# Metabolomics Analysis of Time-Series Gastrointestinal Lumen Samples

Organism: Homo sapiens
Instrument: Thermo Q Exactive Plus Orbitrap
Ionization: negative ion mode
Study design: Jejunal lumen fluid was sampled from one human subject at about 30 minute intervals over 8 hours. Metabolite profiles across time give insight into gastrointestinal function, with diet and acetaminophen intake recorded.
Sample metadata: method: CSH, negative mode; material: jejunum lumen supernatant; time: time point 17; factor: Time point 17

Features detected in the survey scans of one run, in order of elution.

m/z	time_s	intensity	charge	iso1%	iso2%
213.020	120	1.3e5	-	-	-
253.216	120	9.7e4	-	-	-
411.250	120	4.5e5	1	28	-
461.289	120	1.9e5	-	-	-
425.235	120	1.8e5	-	-	-
387.206	120	1.4e5	-	-	-
370.243	120	1.1e5	-	-	-
364.888	120	8.5e4	3	69	-
582.376	121	2.0e5	-	-	-
198.058	121	1.9e5	-	-	-
211.226	121	1.7e5	-	-	-
503.212	121	1.6e5	-	-	-
415.305	121	9.7e4	-	-	-
174.952	121	8.2e5	-	-	-
310.901	121	2.3e5	-	-	-
201.024	121	1.1e5	-	-	-
437.290	121	3.0e5	-	-	-
239.058	121	1.2e5	-	-	-
279.150	121	9.5e4	-	-	-
199.169	122	1.3e5	-	-	-
352.928	122	1.2e5	-	-	-
212.926	122	2.1e5	-	-	-
223.027	122	1.0e5	-	-	-
157.085	122	9.9e4	-	-	-
496.889	122	8.3e4	-	-	-
159.974	123	1.1e5	-	-	-
141.981	123	9.2e4	-	-	-
118.968	123	8.4e4	-	-	-
212.099	123	1.1e5	-	-	-
370.867	123	8.7e4	-	-	-
215.081	123	8.0e4	-	-	-
254.960	124	2.7e5	-	-	-
114.935	124	1.4e5	-	-	-
381.008	124	9.4e4	-	-	-
312.897	124	9.1e4	-	-	-
212.045	124	8.8e4	-	-	-
181.008	124	8.1e4	-	-	-
351.229	125	2.4e5	-	-	-
336.909	125	1.3e5	-	-	-
148.112	125	1.1e5	-	-	-
434.931	125	9.6e4	-	-	-
336.963	125	1.1e5	-	-	-
146.096	125	8.4e4	-	-	-
399.273	125	8.5e5	1	24	-
314.927	125	3.3e5	-	-	-
396.929	125	1.6e5	-	-	-
213.019	125	1.5e5	-	-	-
363.220	126	1.3e5	-	-	-
418.912	126	1.0e5	-	-	-
349.235	126	2.6e5	1	14	-
304.210	126	9.3e4	-	-	-
212.106	126	7.9e4	-	-	-
223.019	127	1.2e5	-	-	-
374.893	127	1.7e5	-	-	-
414.886	127	1.5e5	-	-	-
202.986	127	1.5e5	-	-	-
423.274	127	1.3e5	-	-	-
292.945	128	1.8e5	-	-	-
144.973	128	1.4e5	-	-	-
302.219	128	1.2e5	-	-	-
305.022	128	8.5e4	-	-	-
297.996	128	8.2e4	-	-	-
212.109	128	7.8e4	-	-	-
234.920	128	3.5e5	-	-	-
288.908	128	3.1e5	-	-	-
246.980	128	1.5e5	-	-	-
209.933	128	1.5e5	1	24	-
358.945	128	9.9e4	-	-	-
268.900	128	9.4e4	-	-	-
116.971	128	1.9e5	-	-	-
214.065	128	1.4e5	-	-	-
276.942	128	9.9e4	-	-	-
434.860	128	8.7e4	-	-	-
286.911	129	6.4e5	-	-	-
233.923	129	2.3e5	-	-	-
287.910	129	1.0e5	-	-	-
415.306	129	8.5e4	-	-	-
119.023	129	7.9e4	-	-	-
474.852	129	7.7e4	-	-	-
175.952	129	1.3e5	-	-	-
301.216	130	4.3e5	-	-	-
409.243	130	1.5e5	-	-	-
171.137	130	1.5e5	-	-	-
297.152	130	1.1e5	-	-	-
439.260	130	9.6e4	-	-	-
140.982	130	8.7e4	-	-	-
201.948	130	8.2e4	-	-	-
173.956	130	4.5e5	-	-	-
368.246	130	3.9e5	-	-	-
202.944	130	2.4e5	-	-	-
469.264	130	2.1e5	-	-	-
124.967	130	1.9e5	-	-	-
463.306	130	1.3e5	-	-	-
137.026	131	4.8e5	-	-	-
155.945	131	3.4e5	-	-	-
212.055	131	3.3e5	-	-	-
166.031	131	3.0e5	-	-	-
419.255	131	2.3e5	-	-	-
262.020	131	1.6e5	-	-	-
226.089	131	1.3e5	-	-	-
236.970	131	1.2e5	-	-	-
519.269	131	1.0e5	-	-	-
269.248	131	1.0e5	-	-	-
118.028	131	9.5e4	-	-	-
746.382	131	9.1e4	-	-	-
561.377	131	5.2e5	1	33	-
135.034	131	1.8e5	-	-	-
565.360	131	1.5e5	-	-	-
265.146	131	1.0e5	-	-	-
664.378	131	4.7e5	1	43	-
508.338	131	3.5e5	1	31	-
142.977	131	3.1e5	-	-	-
558.331	131	2.4e5	-	-	-
145.594	131	1.7e5	-	-	-
375.273	131	1.5e5	-	-	-
1105.737	131	1.3e5	-	-	-
215.009	131	1.2e5	-	-	-
560.328	131	1.0e5	-	-	-
145.597	131	8.3e4	-	-	-
184.042	132	4.0e5	-	-	-
650.363	132	1.8e5	-	-	-
584.355	132	1.5e5	-	-	-
197.047	132	1.2e5	-	-	-
399.273	132	3.3e5	-	-	-
304.212	132	1.4e5	-	-	-
220.019	132	1.3e5	-	-	-
200.948	132	1.2e5	-	-	-
393.283	132	1.2e5	-	-	-
232.978	133	4.6e5	-	-	-
212.926	133	2.9e5	-	-	-
143.106	133	1.5e5	-	-	-
298.129	133	1.3e5	-	-	-
394.261	133	1.0e5	-	-	-
377.271	133	3.8e5	-	-	-
637.521	133	2.9e5	1	54	-
389.230	133	1.4e5	-	-	-
479.212	134	8.4e5	1	32	22
405.226	134	2.8e5	-	-	-
341.224	134	2.4e5	-	-	-
490.297	134	2.2e5	-	-	-
373.234	134	2.1e5	-	-	-
433.333	134	1.4e5	-	-	-
213.022	134	1.4e5	-	-	-
449.233	134	1.3e5	-	-	-
562.311	134	2.5e5	-	-	-
123.900	134	1.3e5	-	-	-
363.206	135	2.1e5	-	-	-
633.484	135	1.2e5	-	-	-
142.019	135	2.3e5	-	-	-
445.220	135	1.5e5	-	-	-
210.930	135	5.6e5	-	-	-
215.003	135	3.5e5	-	-	-
310.901	135	2.2e5	-	-	-
337.235	135	1.9e5	-	-	-
325.183	135	1.6e5	-	-	-
282.251	135	1.3e5	-	-	-
211.066	135	9.9e4	-	-	-
415.305	135	9.6e4	-	-	-
286.911	136	5.7e5	-	-	-
401.289	136	3.0e5	-	-	-
233.923	136	2.3e5	-	-	-
116.927	136	1.3e5	-	-	-
393.294	136	1.3e5	-	-	-
409.243	136	1.1e5	-	-	-
447.217	136	1.0e5	-	-	-
288.908	136	2.8e5	-	-	-
135.034	136	1.8e5	-	-	-
213.134	136	1.4e5	-	-	-
374.893	136	1.4e5	-	-	-
159.974	136	1.1e5	-	-	-
364.888	136	7.8e4	-	-	-
127.000	137	2.9e5	-	-	-
299.005	137	2.0e5	-	-	-
116.971	137	1.7e5	-	-	-
336.909	137	9.6e4	-	-	-
215.081	137	8.8e4	-	-	-
434.860	137	8.7e4	-	-	-
434.930	137	8.3e4	-	-	-
118.968	137	8.2e4	-	-	-
116.024	137	8.7e4	-	-	-
297.996	137	8.6e4	-	-	-
242.984	137	8.2e4	-	-	-
276.942	137	7.9e4	-	-	-
137.026	138	3.8e5	-	-	-
254.960	138	2.4e5	-	-	-
212.048	138	1.4e5	-	-	-
396.929	138	1.3e5	-	-	-
336.963	138	1.1e5	-	-	-
293.890	138	8.9e4	-	-	-
474.852	138	8.2e4	-	-	-
246.980	138	1.4e5	-	-	-
244.063	138	3.3e5	-	-	-
211.226	138	2.4e5	-	-	-
354.238	139	5.5e5	-	-	-
356.234	139	3.2e5	-	-	-
505.373	139	2.7e5	-	-	-
311.167	139	2.6e5	-	-	-
340.253	139	6.8e5	-	-	-
536.471	140	6.4e5	-	-	-
440.282	141	8.1e5	-	-	-
